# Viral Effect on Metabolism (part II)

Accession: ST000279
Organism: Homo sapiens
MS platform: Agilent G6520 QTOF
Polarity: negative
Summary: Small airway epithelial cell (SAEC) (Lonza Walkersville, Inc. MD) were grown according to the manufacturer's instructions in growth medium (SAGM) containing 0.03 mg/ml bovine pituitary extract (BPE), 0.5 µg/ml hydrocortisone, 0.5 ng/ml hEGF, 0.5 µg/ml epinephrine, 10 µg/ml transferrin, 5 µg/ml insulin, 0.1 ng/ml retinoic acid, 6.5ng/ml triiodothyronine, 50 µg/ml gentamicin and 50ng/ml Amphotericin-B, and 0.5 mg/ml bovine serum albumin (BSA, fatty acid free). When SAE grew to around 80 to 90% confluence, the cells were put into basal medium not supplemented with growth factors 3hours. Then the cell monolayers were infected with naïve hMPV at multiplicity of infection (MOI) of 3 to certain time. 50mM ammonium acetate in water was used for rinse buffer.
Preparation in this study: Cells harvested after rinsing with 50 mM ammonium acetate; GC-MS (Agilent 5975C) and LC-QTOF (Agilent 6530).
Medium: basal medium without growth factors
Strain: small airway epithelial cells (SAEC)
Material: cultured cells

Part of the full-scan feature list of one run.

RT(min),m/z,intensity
0.19,257.045,7.6e2
0.21,248.054,1.2e3
0.21,432.263,8.1e2
0.24,210.927,1.3e3
0.26,480.971,1.1e3
0.26,165.023,7.7e2
0.27,156.950,9.8e2
0.27,352.034,8.2e2
0.29,258.921,1.4e3
0.31,307.011,1.2e3
0.31,234.048,1.0e3
0.31,416.267,1.0e3
0.31,352.854,8.3e2
0.34,116.998,1.0e3
0.34,315.253,7.7e2
0.36,271.009,9.6e2
0.36,265.029,9.5e2
0.36,217.004,9.4e2
0.37,941.004,1.2e3
0.37,1174.220,1.2e3
0.37,691.976,9.5e2
0.37,297.150,9.2e2
0.37,807.989,8.8e2
0.37,727.989,8.3e2
0.37,127.004,7.6e2
0.37,448.267,7.6e2
0.39,205.159,7.6e2
0.39,257.238,7.6e2
0.46,339.202,1.0e3
0.47,327.013,1.3e3
0.49,156.956,8.5e2
0.49,312.989,7.6e2
0.54,311.171,1.1e3
0.54,480.968,1.1e3
0.54,138.019,8.3e2
0.56,339.198,1.3e3
0.56,210.929,9.5e2
0.56,186.973,8.4e2
0.56,263.103,8.3e2
0.56,185.155,8.2e2
0.59,327.018,1.2e3
0.59,194.904,8.8e2
0.59,334.142,7.7e2
0.59,305.023,7.6e2
0.62,257.239,9.9e2
0.62,112.986,8.2e2
0.66,174.956,1.1e3
0.66,341.030,1.0e3
0.66,607.381,9.1e2
0.67,352.033,8.2e2
0.67,235.046,7.7e2
0.71,307.008,1.1e3
0.72,248.050,1.3e3
0.72,210.922,1.1e3
0.72,414.247,7.6e2
0.72,233.153,7.5e2
0.74,336.900,7.8e2
0.77,269.245,1.1e3
0.79,176.984,9.9e2
0.79,228.205,7.8e2
0.82,220.064,1.2e3
0.84,344.984,1.2e3
0.86,341.028,9.9e2
0.87,351.093,9.6e2
0.87,312.985,8.8e2
0.87,432.259,8.0e2
0.89,447.271,1.0e3
0.89,365.109,9.3e2
0.91,165.021,1.1e3
0.91,271.014,9.3e2
0.91,352.038,9.2e2
0.92,345.087,1.0e3
0.92,448.260,9.9e2
0.94,291.098,1.1e3
0.94,265.025,1.0e3
0.94,352.855,9.5e2
0.94,432.263,8.8e2
0.94,250.146,7.9e2
0.94,276.048,7.8e2
0.96,339.199,9.6e2
0.96,419.238,9.0e2
0.97,262.073,1.4e3
0.99,255.024,1.6e3
0.99,271.008,9.8e2
1.01,188.940,9.4e2
1.01,448.266,8.5e2
1.02,327.016,1.1e3
1.02,286.047,7.6e2
1.06,248.051,1.5e3
1.06,174.057,1.3e3
1.06,334.142,8.5e2
1.06,386.818,8.0e2
1.07,194.905,1.0e3
1.07,414.252,9.9e2
1.07,352.859,7.8e2
1.09,156.951,1.2e3
1.09,307.012,1.2e3
1.11,318.149,8.8e2
1.12,263.101,7.7e2
1.14,580.962,7.7e2
1.17,138.941,1.8e3
1.17,365.110,9.7e2
1.17,407.275,7.7e2
1.19,186.973,1.1e3
1.21,248.055,1.4e3
1.21,165.020,1.2e3
1.21,210.925,1.1e3
1.21,344.988,1.1e3
1.21,287.101,8.5e2
1.24,291.100,1.2e3
1.24,366.054,7.9e2
1.26,365.265,1.7e3
1.27,265.027,9.5e2
1.27,116.999,8.7e2
1.27,185.153,7.8e2
1.27,448.261,7.7e2
1.29,263.044,1.8e3
1.29,265.145,1.2e3
1.29,194.988,1.1e3
1.31,394.974,1.6e3
1.31,132.996,1.2e3
1.31,341.028,1.2e3
1.31,480.972,1.1e3
1.31,192.905,7.7e2
1.34,263.099,8.1e2
1.36,351.095,1.1e3
1.37,213.185,1.2e3
1.37,419.238,8.0e2
1.39,327.017,1.2e3
1.39,344.981,1.1e3
1.39,258.923,1.1e3
1.39,244.985,8.8e2
1.41,307.011,1.3e3
1.41,234.047,1.1e3
1.44,275.104,1.5e3
1.44,691.975,1.1e3
1.44,127.001,8.0e2
1.46,311.168,1.6e3
1.46,220.064,1.2e3
1.46,316.062,9.4e2
1.47,212.074,8.1e2
1.51,183.008,1.3e3
1.51,339.198,9.8e2
1.52,258.919,1.1e3
1.54,255.025,1.5e3
1.54,132.010,9.7e2
1.56,186.974,1.1e3
1.56,250.979,8.4e2
1.56,807.988,7.9e2
1.57,1041.044,1.7e3
1.57,137.026,1.4e3
1.57,269.247,1.4e3
1.57,194.056,1.1e3
1.57,341.026,8.3e2
1.59,194.937,1.3e3
1.59,599.526,1.3e3
1.59,706.992,1.1e3
1.59,194.985,1.0e3
1.59,354.852,8.7e2
1.59,627.550,8.6e2
1.61,121.029,1.6e3
1.61,269.043,1.2e3
1.61,165.022,1.0e3
1.61,563.553,8.6e2
1.62,984.997,1.3e3
1.62,623.571,9.0e2
1.62,297.152,7.6e2
1.64,308.295,1.3e3
1.64,205.160,1.2e3
1.64,866.007,8.0e2
1.64,223.022,7.7e2
1.69,256.250,1.7e3
1.69,235.195,1.6e3
1.69,794.984,1.1e3
1.71,61.994,1.5e3
1.71,115.084,1.2e3
1.71,199.181,1.1e3
1.71,116.081,7.9e2
1.72,215.048,1.6e3
1.72,133.006,1.2e3
1.72,604.360,8.3e2
1.74,773.500,1.6e3
1.74,204.925,1.5e3
1.74,633.420,1.5e3
1.74,565.358,1.5e3
1.74,257.060,1.4e3
1.74,420.255,1.2e3
1.74,176.993,1.2e3
1.74,528.292,1.2e3
1.74,527.298,1.0e3
1.74,809.483,9.7e2
1.74,393.175,9.0e2
1.74,145.041,8.1e2
1.74,483.295,8.0e2
1.74,655.412,7.6e2
1.76,477.308,1.3e3
1.76,397.156,8.2e2
1.77,365.237,1.4e3
1.77,650.417,1.4e3
1.77,624.403,1.4e3
1.77,271.024,1.3e3
1.77,287.105,1.0e3
1.79,462.276,1.7e3
1.79,531.285,1.6e3
1.79,365.109,1.6e3
1.79,269.247,1.6e3
1.79,690.358,1.4e3
1.79,444.252,1.4e3
1.79,662.367,1.4e3
1.79,543.294,1.2e3
1.79,430.250,1.2e3
1.79,456.254,1.1e3
1.79,566.308,1.1e3
1.79,325.187,1.1e3
1.79,666.331,9.8e2
1.79,429.260,9.2e2
1.79,811.415,8.2e2
1.79,677.345,8.0e2
1.79,345.001,7.5e2
1.81,689.358,1.5e3
1.81,174.957,1.5e3
1.81,500.263,1.3e3
1.81,681.359,1.2e3
1.81,406.249,1.1e3
1.81,277.054,1.1e3
1.81,423.273,9.7e2
1.81,316.063,9.5e2
1.82,488.276,1.7e3
1.82,192.070,1.6e3
1.82,543.304,1.5e3
1.82,248.049,1.3e3
1.82,647.352,1.1e3
1.82,422.110,1.0e3
1.82,235.108,9.3e2
1.82,135.972,9.1e2
1.82,567.301,8.8e2
1.82,194.057,8.7e2
1.82,134.973,8.7e2
1.82,498.274,8.3e2
1.82,465.281,7.7e2
1.82,584.333,7.6e2
1.84,257.045,1.5e3
1.84,844.945,1.4e3
1.84,744.951,1.3e3
1.84,894.942,1.3e3
1.84,380.975,1.3e3
1.84,621.349,1.2e3
1.84,544.963,1.2e3
1.84,430.971,1.1e3
1.84,694.953,1.0e3
1.84,312.986,8.4e2
1.86,176.982,1.5e3
1.86,201.026,9.1e2
1.87,497.278,1.6e3
1.87,603.346,1.5e3
1.87,261.127,1.4e3
1.87,156.947,9.8e2
1.87,620.300,9.2e2
1.89,194.940,1.5e3
1.89,196.993,1.0e3
1.89,423.276,7.6e2
1.91,477.326,1.4e3
1.91,540.314,1.3e3
1.91,420.266,1.2e3
1.91,537.330,1.1e3
1.91,601.347,9.5e2
1.91,530.310,9.2e2
1.91,456.262,8.6e2
1.91,548.293,8.4e2
1.92,448.273,1.7e3
1.92,511.312,1.6e3
1.92,445.271,1.3e3
1.92,457.291,1.2e3
1.92,499.296,1.1e3
1.92,462.289,1.1e3
1.92,593.334,1.1e3
1.92,556.329,8.3e2
1.92,362.291,7.6e2
1.94,626.546,1.6e3
1.94,444.244,1.3e3
1.94,502.326,1.3e3
1.94,477.317,1.2e3
1.94,392.241,1.2e3
1.94,516.298,1.2e3
1.94,415.271,1.0e3
1.94,537.337,9.9e2
1.94,759.384,7.8e2
1.96,364.239,1.4e3
1.96,418.263,1.3e3
1.96,436.282,1.2e3
1.96,602.527,8.4e2
1.96,598.510,8.1e2
1.96,481.301,8.0e2
1.96,261.065,7.7e2
1.96,489.141,7.6e2
1.97,501.287,1.1e3
1.97,116.997,1.0e3
1.97,436.289,1.0e3
1.97,595.540,1.0e3
1.97,465.288,9.0e2
1.97,353.090,8.7e2
1.97,539.320,7.9e2
1.99,428.347,1.3e3
1.99,563.352,1.3e3
1.99,267.105,1.2e3
1.99,404.301,1.2e3
1.99,393.096,9.9e2
1.99,412.341,8.2e2
2.01,348.325,1.5e3
2.01,651.603,1.0e3
2.01,119.136,9.1e2
2.01,915.598,8.8e2
2.01,654.581,8.8e2
2.01,394.367,8.7e2
2.01,544.955,8.0e2
2.02,585.340,1.7e3
2.02,310.309,1.5e3
2.02,223.028,1.4e3
2.02,195.035,9.5e2
2.02,405.307,9.2e2
2.04,194.941,1.3e3
2.04,388.813,1.3e3
2.04,655.418,9.3e2
2.04,311.309,7.9e2
2.06,368.327,1.7e3
2.07,548.927,1.7e3
2.07,481.001,1.4e3
2.07,352.321,1.3e3
2.07,223.026,1.2e3
2.07,299.116,9.4e2
2.09,438.949,1.6e3
2.09,339.337,1.3e3
2.09,560.949,1.0e3
2.09,287.053,9.6e2
2.09,564.937,8.8e2
2.09,214.145,8.5e2
2.11,546.933,1.4e3
2.11,526.983,1.2e3
2.11,528.980,1.1e3
2.11,75.009,1.1e3
2.11,390.814,8.5e2
2.12,472.910,1.5e3
2.12,436.950,1.4e3
2.12,354.853,1.2e3
2.12,544.948,1.1e3
2.12,440.943,1.1e3
2.12,461.014,7.9e2
2.12,254.091,7.5e2
2.14,463.004,1.6e3
2.14,219.175,1.2e3
2.14,516.961,1.2e3
2.14,477.015,1.2e3
2.14,470.912,1.1e3
2.14,562.940,9.6e2
2.14,486.925,7.8e2
2.16,466.989,1.4e3
2.16,386.817,1.3e3
2.16,212.074,1.2e3
2.16,90.986,1.2e3
2.16,452.960,7.9e2
2.17,116.999,1.6e3
2.17,532.919,1.4e3
2.17,461.288,9.7e2
2.19,235.000,1.6e3
2.19,502.945,1.4e3
2.19,347.015,1.3e3
2.19,536.908,1.3e3
2.19,228.931,1.2e3
2.19,360.989,1.1e3
2.19,132.935,1.1e3
2.19,239.062,1.0e3
2.19,419.238,9.7e2
2.19,114.927,9.7e2
2.19,263.103,9.3e2
2.19,459.307,8.9e2
2.19,258.920,8.4e2
2.19,94.981,8.1e2
2.21,368.324,1.7e3
2.21,534.912,1.5e3
2.21,262.075,1.4e3
2.21,292.984,1.4e3
2.21,248.057,1.4e3
2.21,294.897,1.4e3
2.21,173.078,1.2e3
2.21,390.976,1.1e3
2.21,468.980,1.1e3
2.21,192.903,1.1e3
2.21,274.999,1.0e3
2.21,145.033,8.4e2
2.21,510.970,7.8e2
2.21,508.879,7.6e2
2.22,271.020,1.6e3
2.22,275.106,1.6e3
2.22,132.996,1.3e3
2.22,267.036,1.3e3
2.22,470.920,1.1e3
2.22,220.888,1.0e3
2.22,391.083,1.0e3
2.22,462.994,9.1e2
2.22,376.964,8.7e2
